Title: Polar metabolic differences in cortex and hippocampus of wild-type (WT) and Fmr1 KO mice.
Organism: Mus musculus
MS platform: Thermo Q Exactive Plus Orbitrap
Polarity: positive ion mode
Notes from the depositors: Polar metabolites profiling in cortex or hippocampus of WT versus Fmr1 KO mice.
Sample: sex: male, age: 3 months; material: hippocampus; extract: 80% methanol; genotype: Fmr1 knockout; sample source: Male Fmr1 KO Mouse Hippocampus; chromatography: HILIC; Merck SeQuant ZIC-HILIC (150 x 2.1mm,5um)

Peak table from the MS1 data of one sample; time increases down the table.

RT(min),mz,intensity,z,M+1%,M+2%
11.57,715.836,3.0e5,-,-,-
11.57,853.612,2.7e5,-,-,-
11.57,739.263,2.3e5,-,-,-
11.57,822.108,2.3e5,-,-,-
11.57,887.476,1.9e5,-,-,-
11.57,634.373,1.8e5,-,-,-
11.57,741.400,1.8e5,-,-,-
11.57,672.910,1.7e5,-,-,-
11.57,840.349,1.6e5,-,-,-
11.60,792.569,5.6e5,-,-,-
11.60,792.677,5.0e5,-,-,-
11.60,715.902,4.8e5,-,-,-
11.60,716.129,4.8e5,-,-,-
11.60,693.938,4.5e5,-,-,-
11.60,672.575,4.3e5,-,-,-
11.60,792.641,4.2e5,-,-,-
11.60,792.785,3.8e5,-,-,-
11.60,739.699,3.8e5,3,138,-
11.60,765.551,2.7e5,-,-,-
11.60,672.820,2.6e5,-,-,-
11.60,741.335,2.6e5,-,-,-
11.60,652.824,2.3e5,-,-,-
11.60,653.060,2.2e5,-,-,-
11.60,739.298,2.0e5,3,162,-
11.60,634.229,1.5e5,-,-,-
11.62,739.932,5.2e5,-,-,-
11.62,672.605,4.4e5,-,-,-
11.62,672.545,3.6e5,-,-,-
11.62,964.864,3.4e5,-,-,-
11.62,964.736,3.0e5,-,-,-
11.62,693.531,2.9e5,-,-,-
11.62,716.258,2.8e5,-,-,-
11.62,766.725,2.3e5,-,-,-
11.62,742.531,1.8e5,-,-,-
11.62,696.151,1.6e5,-,-,-
11.62,765.585,1.6e5,-,-,-
11.62,115.087,1.4e5,-,-,-
11.64,116.071,5.5e5,-,-,-
11.64,672.697,5.0e5,-,-,-
11.64,765.447,4.9e5,-,-,-
